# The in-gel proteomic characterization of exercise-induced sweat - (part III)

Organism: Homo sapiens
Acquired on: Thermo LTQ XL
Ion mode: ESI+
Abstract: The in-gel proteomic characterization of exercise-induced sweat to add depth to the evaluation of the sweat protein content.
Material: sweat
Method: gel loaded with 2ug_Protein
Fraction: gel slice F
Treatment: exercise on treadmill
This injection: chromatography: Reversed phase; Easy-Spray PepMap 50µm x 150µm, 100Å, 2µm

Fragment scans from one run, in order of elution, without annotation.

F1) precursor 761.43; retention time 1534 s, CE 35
mz=225.19 int=3
mz=235.17 int=6
mz=263.01 int=5
mz=268.07 int=4
mz=286.24 int=8
mz=303.27 int=3
mz=360.15 int=34
mz=366.28 int=3
mz=385.37 int=6
mz=391.30 int=5
mz=402.36 int=4
mz=431.22 int=25
mz=443.20 int=3
mz=459.14 int=23
mz=471.27 int=6
mz=476.30 int=5
mz=530.42 int=4
mz=531.43 int=5
mz=542.30 int=3
mz=548.26 int=20
mz=559.30 int=3
mz=565.41 int=8
mz=569.34 int=7
mz=570.30 int=3
mz=586.76 int=4
mz=587.37 int=18
mz=604.42 int=4
mz=605.34 int=5
mz=664.53 int=5
mz=674.53 int=3
mz=701.46 int=16
mz=726.43 int=7
mz=727.44 int=7
mz=742.33 int=5
mz=743.47 int=52
mz=744.49 int=100

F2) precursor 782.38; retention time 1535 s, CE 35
mz=285.07 int=9
mz=288.16 int=13
mz=298.25 int=17
mz=315.17 int=11
mz=316.14 int=11
mz=333.22 int=100
mz=334.17 int=14
mz=386.37 int=7
mz=405.23 int=10
mz=414.22 int=21
mz=415.25 int=11
mz=432.14 int=35
mz=444.14 int=24
mz=450.16 int=26
mz=462.33 int=8
mz=480.40 int=57
mz=489.27 int=21
mz=501.21 int=10
mz=551.37 int=11
mz=573.33 int=16
mz=590.48 int=9
mz=591.30 int=43
mz=592.45 int=13
mz=600.34 int=45
mz=601.37 int=11
mz=608.39 int=62
mz=618.28 int=69
mz=636.31 int=89
mz=695.51 int=8
mz=729.42 int=12
mz=734.46 int=10
mz=746.42 int=12
mz=747.35 int=15
mz=752.46 int=10
mz=763.76 int=15
mz=764.46 int=70

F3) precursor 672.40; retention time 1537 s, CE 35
mz=201.01 int=2
mz=212.27 int=4
mz=254.17 int=2
mz=255.15 int=40
mz=270.08 int=8
mz=272.21 int=13
mz=288.18 int=3
mz=355.23 int=3
mz=368.27 int=4
mz=383.31 int=3
mz=385.32 int=6
mz=454.40 int=3
mz=455.34 int=3
mz=472.31 int=6
mz=507.46 int=2
mz=542.39 int=6
mz=557.32 int=2
mz=571.45 int=3
mz=593.49 int=7
mz=610.44 int=4
mz=611.34 int=3
mz=619.58 int=2
mz=628.44 int=100
mz=630.47 int=2
mz=636.42 int=3
mz=637.46 int=6
mz=638.46 int=3
mz=642.56 int=5
mz=653.90 int=16
mz=654.57 int=34
mz=655.48 int=15

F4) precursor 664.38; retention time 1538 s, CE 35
mz=225.10 int=6
mz=226.10 int=6
mz=228.13 int=8
mz=235.13 int=15
mz=251.34 int=4
mz=252.24 int=4
mz=257.29 int=4
mz=263.04 int=26
mz=267.99 int=14
mz=269.15 int=7
mz=285.31 int=4
mz=286.28 int=29
mz=303.15 int=8
mz=317.28 int=4
mz=350.28 int=6
mz=362.29 int=8
mz=367.56 int=12
mz=368.37 int=25
mz=378.97 int=4
mz=385.22 int=32
mz=391.18 int=4
mz=402.35 int=9
mz=490.31 int=6
mz=531.35 int=6
mz=548.33 int=11
mz=565.45 int=5
mz=600.72 int=4
mz=629.66 int=10
mz=630.48 int=15
mz=641.97 int=4
mz=645.53 int=7
mz=646.41 int=31
mz=647.42 int=100
mz=651.77 int=9
mz=654.97 int=4
mz=655.85 int=4

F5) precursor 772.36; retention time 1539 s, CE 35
mz=288.21 int=2
mz=387.12 int=3
mz=514.41 int=4
mz=537.36 int=2
mz=642.47 int=9
mz=643.51 int=4
mz=666.34 int=4
mz=719.37 int=5
mz=727.69 int=4
mz=736.78 int=7
mz=737.41 int=26
mz=753.80 int=48
mz=754.54 int=100
mz=755.45 int=73

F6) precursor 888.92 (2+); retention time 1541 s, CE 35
mz=524.19 int=14
mz=530.32 int=82
mz=531.39 int=11
mz=644.38 int=37
mz=657.35 int=8
mz=711.63 int=35
mz=758.45 int=25
mz=759.33 int=12
mz=768.12 int=57
mz=813.32 int=13
mz=831.38 int=7
mz=859.50 int=21
mz=862.12 int=13
mz=870.95 int=28
mz=871.73 int=44
mz=946.51 int=38
mz=947.55 int=12
mz=1120.55 int=44
mz=1121.61 int=16
mz=1133.70 int=10
mz=1218.55 int=12
mz=1229.48 int=25
mz=1230.50 int=17
mz=1235.56 int=100
mz=1236.62 int=38
mz=1247.59 int=37
mz=1248.66 int=14
mz=1334.64 int=17
mz=1421.60 int=28
mz=1422.77 int=13
mz=1541.66 int=10
mz=1542.66 int=12
mz=1559.66 int=21
mz=1560.72 int=11
mz=1630.57 int=11
mz=1631.67 int=7

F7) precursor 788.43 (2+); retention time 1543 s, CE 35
mz=417.38 int=18
mz=505.29 int=9
mz=587.45 int=12
mz=600.65 int=28
mz=616.39 int=20
mz=617.32 int=11
mz=634.37 int=35
mz=648.86 int=30
mz=649.62 int=9
mz=657.55 int=100
mz=665.77 int=15
mz=701.46 int=38
mz=702.42 int=12
mz=707.07 int=14
mz=747.47 int=31
mz=748.55 int=9
mz=769.60 int=21
mz=770.58 int=29
mz=771.34 int=61
mz=778.68 int=28
mz=779.85 int=28
mz=812.58 int=25
mz=829.46 int=44
mz=830.52 int=10
mz=875.43 int=20
mz=942.61 int=84
mz=943.76 int=22
mz=1053.70 int=10
mz=1054.64 int=10
mz=1071.68 int=94
mz=1072.75 int=31
mz=1159.63 int=16
mz=1199.77 int=16
mz=1313.73 int=13
mz=1429.78 int=13
mz=1430.77 int=10

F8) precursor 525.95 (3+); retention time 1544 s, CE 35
mz=235.05 int=12
mz=263.09 int=8
mz=360.15 int=2
mz=374.37 int=2
mz=406.20 int=3
mz=412.22 int=2
mz=415.47 int=5
mz=417.40 int=4
mz=429.59 int=3
mz=438.20 int=7
mz=438.83 int=2
mz=486.75 int=6
mz=495.26 int=5
mz=505.05 int=4
mz=506.62 int=2
mz=507.37 int=6
mz=508.26 int=8
mz=510.89 int=2
mz=513.24 int=2
mz=513.92 int=2
mz=514.97 int=3
mz=516.42 int=26
mz=517.42 int=3
mz=587.42 int=9
mz=600.49 int=3
mz=613.48 int=3
mz=649.13 int=19
mz=657.62 int=100
mz=700.84 int=3
mz=701.49 int=18
mz=702.53 int=4
mz=707.18 int=9
mz=745.46 int=3
mz=747.47 int=4
mz=875.49 int=2

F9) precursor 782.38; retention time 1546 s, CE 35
mz=285.13 int=8
mz=288.20 int=11
mz=298.14 int=31
mz=315.24 int=16
mz=316.25 int=14
mz=333.22 int=100
mz=334.20 int=20
mz=386.22 int=8
mz=405.23 int=11
mz=414.19 int=21
mz=415.08 int=12
mz=432.22 int=50
mz=444.12 int=31
mz=450.33 int=29
mz=462.29 int=10
mz=480.31 int=66
mz=489.21 int=23
mz=501.15 int=13
mz=551.29 int=12
mz=573.31 int=19
mz=590.36 int=13
mz=591.37 int=52
mz=592.44 int=13
mz=600.29 int=53
mz=601.26 int=15
mz=608.38 int=70
mz=618.28 int=89
mz=636.39 int=92
mz=729.55 int=9
mz=734.38 int=10
mz=746.39 int=17
mz=747.44 int=17
mz=752.37 int=11
mz=763.59 int=19
mz=764.45 int=90
mz=772.68 int=11

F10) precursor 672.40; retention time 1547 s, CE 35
mz=201.02 int=3
mz=212.16 int=3
mz=255.06 int=40
mz=270.08 int=7
mz=272.20 int=12
mz=288.21 int=4
mz=338.24 int=2
mz=355.21 int=2
mz=368.32 int=5
mz=383.31 int=5
mz=385.38 int=5
mz=454.24 int=3
mz=455.29 int=2
mz=472.35 int=7
mz=542.40 int=5
mz=557.24 int=3
mz=571.50 int=3
mz=593.44 int=8
mz=610.52 int=6
mz=611.49 int=3
mz=619.38 int=4
mz=627.86 int=7
mz=628.59 int=100
mz=636.38 int=5
mz=637.42 int=9
mz=638.53 int=3
mz=642.42 int=8
mz=653.79 int=13
mz=654.56 int=41
mz=655.49 int=20
mz=657.39 int=3
mz=662.66 int=6

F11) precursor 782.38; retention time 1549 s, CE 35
mz=285.09 int=9
mz=288.32 int=12
mz=298.14 int=18
mz=306.05 int=7
mz=315.13 int=13
mz=316.21 int=14
mz=333.24 int=100
mz=334.17 int=19
mz=387.33 int=7
mz=405.23 int=12
mz=414.31 int=21
mz=432.25 int=43
mz=444.20 int=18
mz=450.36 int=23
mz=480.24 int=60
mz=489.14 int=20
mz=501.36 int=9
mz=551.33 int=9
mz=563.37 int=7
mz=573.30 int=16
mz=590.39 int=10
mz=591.26 int=46
mz=592.38 int=12
mz=600.29 int=44
mz=601.40 int=9
mz=608.31 int=72
mz=618.29 int=75
mz=636.28 int=94
mz=729.48 int=10
mz=734.41 int=10
mz=746.40 int=15
mz=747.46 int=17
mz=752.68 int=7
mz=763.79 int=23
mz=764.53 int=67
mz=773.19 int=7

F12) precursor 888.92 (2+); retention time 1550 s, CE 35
mz=411.08 int=5
mz=506.26 int=7
mz=512.52 int=4
mz=524.15 int=13
mz=530.29 int=59
mz=644.47 int=26
mz=657.30 int=6
mz=702.61 int=4
mz=711.37 int=21
mz=758.47 int=19
mz=759.33 int=7
mz=767.41 int=22
mz=768.05 int=25
mz=813.28 int=13
mz=831.42 int=8
mz=855.12 int=5
mz=859.65 int=14
mz=862.77 int=6
mz=870.28 int=15
mz=871.24 int=51
mz=946.64 int=34
mz=1120.58 int=36
mz=1133.59 int=9
mz=1212.61 int=9
mz=1217.68 int=5
mz=1218.62 int=8
mz=1229.53 int=31
mz=1230.63 int=9
mz=1235.59 int=100
mz=1247.49 int=34
mz=1334.70 int=14
mz=1421.69 int=26
mz=1541.73 int=9
mz=1559.60 int=25
mz=1612.82 int=6
mz=1630.68 int=12

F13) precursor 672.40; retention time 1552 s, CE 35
mz=212.08 int=5
mz=254.20 int=3
mz=255.27 int=35
mz=270.00 int=8
mz=272.12 int=13
mz=288.20 int=3
mz=338.27 int=2
mz=355.22 int=2
mz=368.37 int=4
mz=383.13 int=6
mz=385.38 int=4
mz=454.37 int=3
mz=455.42 int=3
mz=472.31 int=6
mz=507.24 int=2
mz=521.46 int=5
mz=542.43 int=7
mz=571.41 int=4
mz=578.99 int=5
mz=593.47 int=6
mz=610.44 int=4
mz=611.49 int=2
mz=619.49 int=3
mz=626.29 int=2
mz=627.90 int=7
mz=628.51 int=100
mz=630.48 int=2
mz=636.34 int=3
mz=637.42 int=6
mz=638.47 int=3
mz=642.45 int=9
mz=653.52 int=10
mz=654.53 int=43
mz=655.52 int=18
mz=662.57 int=5

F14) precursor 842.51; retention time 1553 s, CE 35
mz=254.11 int=7
mz=255.09 int=14
mz=272.23 int=15
mz=282.13 int=5
mz=306.18 int=4
mz=320.24 int=4
mz=337.11 int=4
mz=353.03 int=6
mz=354.30 int=5
mz=368.23 int=5
mz=383.13 int=6
mz=385.36 int=9
mz=394.88 int=4
mz=422.08 int=9
mz=436.17 int=49
mz=440.31 int=6
mz=454.19 int=15
mz=472.35 int=11
mz=481.92 int=4
mz=508.32 int=6
mz=534.74 int=4
mz=535.40 int=20
mz=553.32 int=20
mz=571.46 int=12
mz=672.48 int=6
mz=778.38 int=4
mz=780.56 int=10
mz=798.55 int=77
mz=800.61 int=5
mz=806.39 int=7
mz=807.65 int=5
mz=812.49 int=20
mz=820.47 int=5
mz=823.98 int=23
mz=824.62 int=100
mz=825.48 int=25

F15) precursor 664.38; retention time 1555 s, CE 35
mz=225.11 int=6
mz=226.06 int=7
mz=228.04 int=8
mz=235.15 int=12
mz=252.15 int=7
mz=263.13 int=30
mz=268.15 int=11
mz=269.19 int=11
mz=285.67 int=10
mz=286.29 int=24
mz=303.22 int=9
mz=350.31 int=6
mz=362.16 int=8
mz=367.49 int=13
mz=368.34 int=22
mz=385.24 int=41
mz=391.25 int=5
mz=402.24 int=8
mz=530.33 int=5
mz=531.23 int=7
mz=546.08 int=13
mz=548.51 int=11
mz=599.77 int=5
mz=600.80 int=6
mz=618.29 int=6
mz=629.45 int=12
mz=630.49 int=20
mz=644.07 int=5
mz=645.69 int=29
mz=646.54 int=48
mz=647.43 int=100
mz=649.17 int=5
mz=651.89 int=10
mz=652.77 int=6
mz=654.73 int=16
mz=655.67 int=5

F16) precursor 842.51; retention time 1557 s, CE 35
mz=254.12 int=7
mz=255.20 int=15
mz=272.28 int=13
mz=306.22 int=4
mz=320.07 int=4
mz=323.37 int=5
mz=337.24 int=5
mz=352.99 int=8
mz=354.19 int=4
mz=368.37 int=4
mz=385.38 int=4
mz=409.34 int=4
mz=422.24 int=5
mz=435.54 int=6
mz=436.19 int=30
mz=440.34 int=4
mz=454.26 int=17
mz=472.34 int=11
mz=482.31 int=4
mz=508.23 int=6
mz=525.34 int=4
mz=535.20 int=25
mz=553.45 int=20
mz=571.38 int=14
mz=672.42 int=6
mz=778.34 int=5
mz=780.51 int=9
mz=798.55 int=67
mz=800.50 int=4
mz=806.65 int=7
mz=807.62 int=4
mz=811.99 int=5
mz=812.78 int=14
mz=823.97 int=23
mz=824.59 int=100
mz=825.56 int=20

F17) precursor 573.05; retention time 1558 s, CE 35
mz=178.09 int=6
mz=193.05 int=3
mz=210.07 int=100
mz=255.16 int=8
mz=256.15 int=7
mz=273.23 int=3
mz=351.20 int=4
mz=368.21 int=3
mz=382.98 int=6
mz=403.29 int=3
mz=404.18 int=5
mz=406.57 int=7
mz=407.33 int=4
mz=421.13 int=4
mz=426.22 int=3
mz=443.40 int=2
mz=458.92 int=15
mz=472.34 int=3
mz=487.13 int=3
mz=508.99 int=2
mz=515.43 int=3
mz=528.24 int=3
mz=529.32 int=3
mz=536.37 int=5
mz=537.34 int=15
mz=538.33 int=9
mz=542.48 int=5
mz=543.61 int=3
mz=545.28 int=7
mz=548.71 int=6
mz=550.57 int=3
mz=554.39 int=79
mz=555.34 int=100
mz=556.11 int=57
mz=563.30 int=9
mz=564.11 int=12

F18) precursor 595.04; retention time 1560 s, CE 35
mz=200.05 int=4
mz=231.99 int=15
mz=264.96 int=10
mz=266.01 int=66
mz=267.15 int=3
mz=333.92 int=3
mz=352.07 int=35
mz=383.03 int=3
mz=383.98 int=4
mz=386.10 int=13
mz=418.02 int=100
mz=419.02 int=5
mz=443.19 int=4
mz=459.09 int=3
mz=472.19 int=11
mz=475.11 int=31
mz=476.23 int=3
mz=481.12 int=4
mz=488.19 int=8
mz=513.17 int=6
mz=518.98 int=3
mz=521.64 int=3
mz=531.15 int=3
mz=559.18 int=3
mz=560.99 int=6
mz=565.21 int=4
mz=566.38 int=4
mz=572.57 int=4
mz=573.27 int=3
mz=574.28 int=2
mz=576.28 int=11
mz=577.16 int=22
mz=578.10 int=42
mz=580.34 int=8
mz=585.55 int=8
mz=586.38 int=5

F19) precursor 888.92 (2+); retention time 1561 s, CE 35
mz=411.10 int=7
mz=524.27 int=12
mz=530.33 int=69
mz=644.46 int=30
mz=657.32 int=6
mz=702.86 int=8
mz=711.56 int=38
mz=758.27 int=16
mz=758.98 int=13
mz=766.90 int=6
mz=767.96 int=48
mz=813.19 int=13
mz=831.27 int=12
mz=853.24 int=6
mz=859.56 int=25
mz=862.15 int=10
mz=870.11 int=9
mz=870.71 int=40
mz=871.46 int=51
mz=946.59 int=45
mz=1115.52 int=6
mz=1120.50 int=38
mz=1133.60 int=13
mz=1212.52 int=8
mz=1218.57 int=8
mz=1229.48 int=22
mz=1230.62 int=8
mz=1235.54 int=100
mz=1247.56 int=34
mz=1334.58 int=18
mz=1421.68 int=33
mz=1541.58 int=12
mz=1542.64 int=6
mz=1559.22 int=9
mz=1559.85 int=22
mz=1630.52 int=12

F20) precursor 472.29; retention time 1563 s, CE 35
mz=140.06 int=7
mz=157.24 int=2
mz=158.17 int=8
mz=175.12 int=19
mz=196.08 int=6
mz=212.10 int=15
mz=230.12 int=3
mz=254.37 int=15
mz=255.15 int=100
mz=272.18 int=38
mz=280.14 int=8
mz=297.18 int=2
mz=324.36 int=3
mz=325.29 int=5
mz=355.31 int=2
mz=385.27 int=2
mz=393.20 int=3
mz=426.31 int=2
mz=430.40 int=2
mz=436.24 int=7
mz=437.30 int=4
mz=442.28 int=17
mz=453.73 int=11
mz=454.44 int=25
mz=455.34 int=12
mz=462.53 int=6
mz=463.38 int=4

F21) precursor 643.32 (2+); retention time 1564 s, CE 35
mz=330.06 int=2
mz=469.94 int=3
mz=478.94 int=100
mz=536.42 int=16
mz=585.94 int=6
mz=624.66 int=2
mz=625.49 int=6
mz=626.32 int=5
mz=634.47 int=2
mz=673.46 int=3
mz=810.37 int=3
mz=859.43 int=3
mz=956.56 int=19
mz=957.64 int=3
mz=1026.51 int=2
mz=1071.56 int=5
mz=1139.57 int=3

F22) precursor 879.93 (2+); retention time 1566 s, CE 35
mz=430.29 int=6
mz=579.37 int=2
mz=589.18 int=5
mz=757.96 int=3
mz=758.64 int=3
mz=767.21 int=100
mz=768.16 int=2
mz=853.48 int=2
mz=954.55 int=6
mz=1053.62 int=6
mz=1054.73 int=2
mz=1103.69 int=3
mz=1152.68 int=6
mz=1153.72 int=2
mz=1329.67 int=6
mz=1330.70 int=3

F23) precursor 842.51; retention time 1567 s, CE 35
mz=254.20 int=7
mz=255.13 int=10
mz=272.15 int=20
mz=282.05 int=6
mz=306.23 int=7
mz=320.13 int=7
mz=325.21 int=4
mz=353.09 int=10
mz=354.15 int=4
mz=355.10 int=4
mz=385.30 int=5
mz=418.95 int=5
mz=422.21 int=9
mz=436.17 int=48
mz=454.21 int=23
mz=472.34 int=10
mz=482.31 int=8
mz=507.21 int=5
mz=508.29 int=5
mz=535.21 int=25
mz=553.33 int=24
mz=571.40 int=13
mz=654.57 int=4
mz=672.52 int=7
mz=778.13 int=5
mz=780.60 int=11
mz=796.53 int=4
mz=798.55 int=64
mz=800.63 int=5
mz=806.59 int=10
mz=807.59 int=8
mz=811.49 int=4
mz=812.51 int=21
mz=823.85 int=26
mz=824.62 int=100
mz=825.58 int=22

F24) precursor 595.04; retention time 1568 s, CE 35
mz=200.05 int=5
mz=232.01 int=18
mz=265.06 int=13
mz=265.99 int=69
mz=267.04 int=3
mz=351.99 int=40
mz=384.07 int=5
mz=385.46 int=6
mz=386.16 int=12
mz=418.01 int=100
mz=418.99 int=7
mz=443.12 int=5
mz=472.26 int=13
mz=475.07 int=47
mz=480.15 int=3
mz=481.20 int=4
mz=487.98 int=4
mz=513.13 int=6
mz=519.50 int=5
mz=549.29 int=3
mz=551.22 int=3
mz=559.25 int=3
mz=560.19 int=3
mz=561.11 int=6
mz=563.26 int=4
mz=564.65 int=4
mz=566.43 int=5
mz=573.45 int=7
mz=574.47 int=5
mz=576.07 int=10
mz=577.17 int=27
mz=578.11 int=44
mz=580.45 int=20
mz=583.12 int=4
mz=585.25 int=6
mz=585.97 int=12

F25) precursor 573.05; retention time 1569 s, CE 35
mz=178.01 int=5
mz=210.05 int=100
mz=255.06 int=7
mz=256.13 int=6
mz=333.28 int=2
mz=351.18 int=3
mz=368.26 int=3
mz=382.86 int=3
mz=403.09 int=3
mz=404.11 int=6
mz=406.75 int=6
mz=408.29 int=3
mz=420.73 int=4
mz=443.35 int=3
mz=458.19 int=3
mz=459.10 int=11
mz=487.20 int=3
mz=510.21 int=2
mz=514.30 int=2
mz=515.33 int=4
mz=527.18 int=2
mz=528.37 int=2
mz=529.32 int=4
mz=536.45 int=3
mz=537.38 int=14
mz=538.26 int=6
mz=541.66 int=3
mz=542.52 int=4
mz=545.41 int=3
mz=548.65 int=5
mz=550.40 int=3
mz=554.34 int=74
mz=555.31 int=75
mz=556.15 int=63
mz=563.27 int=5
mz=564.01 int=12

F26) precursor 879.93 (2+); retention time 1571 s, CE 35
mz=430.28 int=7
mz=579.46 int=2
mz=589.24 int=6
mz=706.25 int=3
mz=758.18 int=7
mz=766.98 int=100
mz=767.63 int=17
mz=853.52 int=4
mz=954.56 int=8
mz=1053.62 int=9
mz=1103.64 int=5
mz=1152.69 int=9
mz=1258.69 int=2
mz=1329.63 int=9

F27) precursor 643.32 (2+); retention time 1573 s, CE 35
mz=469.78 int=3
mz=478.91 int=100
mz=514.42 int=3
mz=527.52 int=2
mz=536.42 int=15
mz=578.32 int=2
mz=585.97 int=6
mz=612.06 int=2
mz=620.63 int=4
mz=624.61 int=6
mz=625.46 int=14
mz=626.34 int=9
mz=633.59 int=6
mz=634.56 int=3
mz=673.51 int=3
mz=810.45 int=3
mz=859.59 int=2
mz=956.60 int=19
mz=1026.51 int=3
mz=1071.62 int=4
mz=1139.56 int=4

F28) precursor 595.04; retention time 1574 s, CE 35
mz=200.03 int=3
mz=231.99 int=13
mz=264.86 int=8
mz=266.04 int=66
mz=352.04 int=40
mz=383.98 int=4
mz=385.28 int=3
mz=386.20 int=15
mz=418.10 int=100
mz=419.23 int=7
mz=443.22 int=3
mz=472.21 int=14
mz=475.12 int=40
mz=480.31 int=3
mz=481.18 int=2
mz=488.05 int=8
mz=503.21 int=2
mz=513.16 int=5
mz=531.04 int=3
mz=538.19 int=2
mz=550.52 int=2
mz=557.17 int=2
mz=559.28 int=4
mz=561.09 int=4
mz=562.78 int=5
mz=566.19 int=4
mz=567.40 int=2
mz=575.08 int=2
mz=576.49 int=24
mz=577.45 int=30
mz=578.23 int=31
mz=580.40 int=4
mz=583.39 int=2
mz=584.54 int=2
mz=585.48 int=8
mz=586.30 int=5

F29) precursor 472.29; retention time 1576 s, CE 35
mz=140.07 int=7
mz=157.21 int=2
mz=158.20 int=9
mz=174.99 int=18
mz=194.29 int=2
mz=196.09 int=6
mz=212.11 int=15
mz=255.00 int=100
mz=272.17 int=38
mz=280.13 int=7
mz=324.31 int=3
mz=325.24 int=4
mz=357.88 int=2
mz=385.30 int=3
mz=393.39 int=3
mz=425.61 int=3
mz=430.40 int=2
mz=436.25 int=6
mz=437.37 int=3
mz=442.22 int=18
mz=453.65 int=5
mz=454.36 int=32
mz=455.36 int=10
mz=462.69 int=4
mz=463.33 int=2

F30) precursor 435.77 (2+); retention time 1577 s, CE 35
mz=322.99 int=2
mz=399.21 int=2
mz=412.45 int=2
mz=416.97 int=9
mz=418.00 int=8
mz=421.38 int=2
mz=426.50 int=74
mz=427.39 int=6
mz=472.30 int=5
mz=571.40 int=2
mz=672.52 int=16
mz=673.52 int=4
mz=725.61 int=3
mz=743.49 int=100
mz=744.60 int=25

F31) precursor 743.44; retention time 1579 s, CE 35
mz=254.15 int=4
mz=255.16 int=25
mz=272.12 int=16
mz=320.17 int=17
mz=326.33 int=2
mz=337.07 int=14
mz=338.26 int=2
mz=341.26 int=5
mz=355.21 int=4
mz=359.20 int=3
mz=368.24 int=6
mz=385.30 int=6
mz=408.34 int=3
mz=409.23 int=4
mz=426.22 int=4
mz=427.17 int=3
mz=434.12 int=2
mz=435.83 int=6
mz=436.43 int=10
mz=444.35 int=3
mz=454.22 int=12
mz=472.32 int=9
mz=571.51 int=6
mz=664.42 int=8
mz=681.45 int=8
mz=697.53 int=2
mz=698.92 int=8
mz=699.59 int=49
mz=701.55 int=3
mz=707.40 int=6
mz=708.51 int=5
mz=713.36 int=13
mz=724.97 int=18
mz=725.62 int=100
mz=726.58 int=13

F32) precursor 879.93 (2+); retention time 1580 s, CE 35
mz=430.30 int=7
mz=490.12 int=2
mz=579.40 int=2
mz=589.18 int=6
mz=706.37 int=2
mz=758.20 int=8
mz=767.00 int=100
mz=767.62 int=18
mz=853.39 int=5
mz=861.30 int=2
mz=862.24 int=4
mz=954.53 int=8
mz=1053.58 int=9
mz=1103.70 int=5
mz=1152.60 int=8
mz=1329.67 int=8
mz=1330.60 int=2

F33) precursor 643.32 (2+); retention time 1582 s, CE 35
mz=330.13 int=2
mz=469.77 int=3
mz=478.90 int=100
mz=514.34 int=3
mz=527.48 int=2
mz=536.33 int=15
mz=585.77 int=6
mz=620.43 int=2
mz=624.57 int=7
mz=625.41 int=16
mz=626.32 int=11
mz=633.62 int=4
mz=634.59 int=3
mz=673.40 int=3
mz=810.48 int=2
mz=859.57 int=2
mz=956.61 int=20
mz=957.75 int=3
mz=1026.42 int=2
mz=1071.57 int=3
mz=1139.64 int=4

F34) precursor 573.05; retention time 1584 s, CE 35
mz=178.02 int=8
mz=210.00 int=100
mz=255.18 int=8
mz=256.25 int=6
mz=272.14 int=3
mz=273.31 int=2
mz=351.26 int=3
mz=369.33 int=3
mz=383.04 int=3
mz=386.12 int=3
mz=403.22 int=3
mz=404.06 int=6
mz=406.57 int=8
mz=407.35 int=3
mz=408.28 int=3
mz=420.97 int=5
mz=444.20 int=2
mz=458.39 int=3
mz=459.18 int=8
mz=496.12 int=3
mz=527.20 int=2
mz=529.32 int=3
mz=536.60 int=6
mz=537.29 int=11
mz=538.31 int=8
mz=540.84 int=3
mz=541.77 int=3
mz=542.56 int=3
mz=545.41 int=3
mz=548.60 int=5
mz=553.16 int=4
mz=554.33 int=74
mz=555.27 int=87
mz=556.08 int=65
mz=563.50 int=11
mz=564.57 int=6

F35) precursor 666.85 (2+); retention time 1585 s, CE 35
mz=426.29 int=9
mz=455.04 int=16
mz=475.51 int=9
mz=539.39 int=12
mz=559.69 int=14
mz=572.92 int=11
mz=576.51 int=12
mz=580.87 int=10
mz=581.75 int=57
mz=593.57 int=10
mz=602.45 int=13
mz=603.38 int=11
mz=604.21 int=8
mz=627.43 int=9
mz=630.08 int=8
mz=631.22 int=10
mz=638.89 int=25
mz=639.78 int=10
mz=645.15 int=17
mz=648.55 int=100
mz=649.51 int=44
mz=650.61 int=9
mz=654.88 int=13
mz=657.27 int=52
mz=658.01 int=43
mz=718.24 int=11
mz=792.31 int=15
mz=815.66 int=9
mz=817.29 int=16
mz=820.46 int=9
mz=884.99 int=14
mz=907.49 int=34
mz=978.49 int=42
mz=1049.59 int=20
mz=1115.59 int=9
mz=1186.62 int=11

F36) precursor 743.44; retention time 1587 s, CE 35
mz=254.00 int=6
mz=255.20 int=29
mz=272.18 int=17
mz=274.17 int=2
mz=320.22 int=20
mz=323.25 int=2
mz=326.20 int=3
mz=337.08 int=15
mz=341.22 int=4
mz=355.26 int=3
mz=359.20 int=3
mz=368.36 int=5
mz=385.32 int=5
mz=408.07 int=3
mz=409.22 int=3
mz=426.29 int=3
mz=436.17 int=17
mz=444.29 int=2
mz=454.26 int=15
mz=472.43 int=9
mz=571.42 int=6
mz=654.37 int=3
mz=664.51 int=8
mz=681.49 int=6
mz=697.64 int=2
mz=699.43 int=54
mz=701.53 int=2
mz=707.49 int=7
mz=708.54 int=7
mz=713.48 int=10
mz=724.91 int=21
mz=725.55 int=100
mz=726.51 int=14
mz=733.70 int=2

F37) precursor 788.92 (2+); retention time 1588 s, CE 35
mz=303.19 int=25
mz=505.24 int=13
mz=601.02 int=17
mz=616.48 int=17
mz=634.42 int=27
mz=648.89 int=13
mz=649.59 int=22
mz=657.80 int=100
mz=658.53 int=16
mz=701.49 int=19
mz=702.44 int=42
mz=707.30 int=16
mz=747.46 int=32
mz=748.59 int=14
mz=758.78 int=12
mz=770.63 int=73
mz=771.73 int=90
mz=779.33 int=31
mz=780.27 int=67
mz=812.53 int=17
mz=813.47 int=18
mz=829.49 int=24
mz=830.49 int=24
mz=875.34 int=25
mz=942.71 int=44
mz=943.62 int=59
mz=944.63 int=19
mz=1054.63 int=15
mz=1071.81 int=57
mz=1072.66 int=74
mz=1073.71 int=26
mz=1159.62 int=18
mz=1200.72 int=12
mz=1274.72 int=49
mz=1275.73 int=40
mz=1430.66 int=18

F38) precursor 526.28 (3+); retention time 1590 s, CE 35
mz=235.16 int=14
mz=262.97 int=10
mz=360.26 int=3
mz=406.79 int=4
mz=415.53 int=5
mz=417.39 int=3
mz=429.71 int=3
mz=438.23 int=8
mz=486.86 int=5
mz=490.17 int=3
mz=494.63 int=2
mz=495.52 int=6
mz=497.23 int=3
mz=507.28 int=10
mz=508.22 int=15
mz=509.23 int=6
mz=511.12 int=3
mz=513.65 int=3
mz=514.66 int=6
mz=515.82 int=3
mz=516.47 int=13
mz=517.28 int=14
mz=587.31 int=4
mz=588.39 int=4
mz=600.81 int=5
mz=613.41 int=3
mz=648.91 int=8
mz=649.55 int=10
mz=657.73 int=100
mz=658.55 int=10
mz=698.58 int=3
mz=701.47 int=11
mz=702.48 int=10
mz=707.38 int=8
mz=747.44 int=4
mz=875.61 int=3

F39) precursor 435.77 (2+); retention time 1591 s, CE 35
mz=199.08 int=2
mz=227.09 int=2
mz=320.85 int=3
mz=399.11 int=3
mz=413.00 int=2
mz=417.03 int=10
mz=418.07 int=8
mz=426.30 int=42
mz=426.96 int=40
mz=472.39 int=6
mz=571.48 int=3
mz=613.28 int=2
mz=672.44 int=19
mz=673.54 int=4
mz=725.45 int=3
mz=743.50 int=100
mz=744.60 int=23

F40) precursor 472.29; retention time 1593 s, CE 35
mz=140.12 int=7
mz=157.13 int=3
mz=158.07 int=7
mz=175.04 int=17
mz=195.01 int=2
mz=196.14 int=4
mz=212.01 int=12
mz=230.14 int=2
mz=255.14 int=100
mz=258.08 int=3
mz=272.27 int=40
mz=280.18 int=7
mz=324.93 int=7
mz=342.19 int=2
mz=358.12 int=2
mz=385.31 int=2
mz=400.01 int=2
mz=425.85 int=4
mz=426.47 int=2
mz=428.31 int=2
mz=436.10 int=7
mz=437.25 int=5
mz=442.26 int=24
mz=444.34 int=2
mz=453.61 int=10
mz=454.34 int=33
mz=455.21 int=14
mz=456.68 int=2
mz=462.73 int=6
mz=463.43 int=6
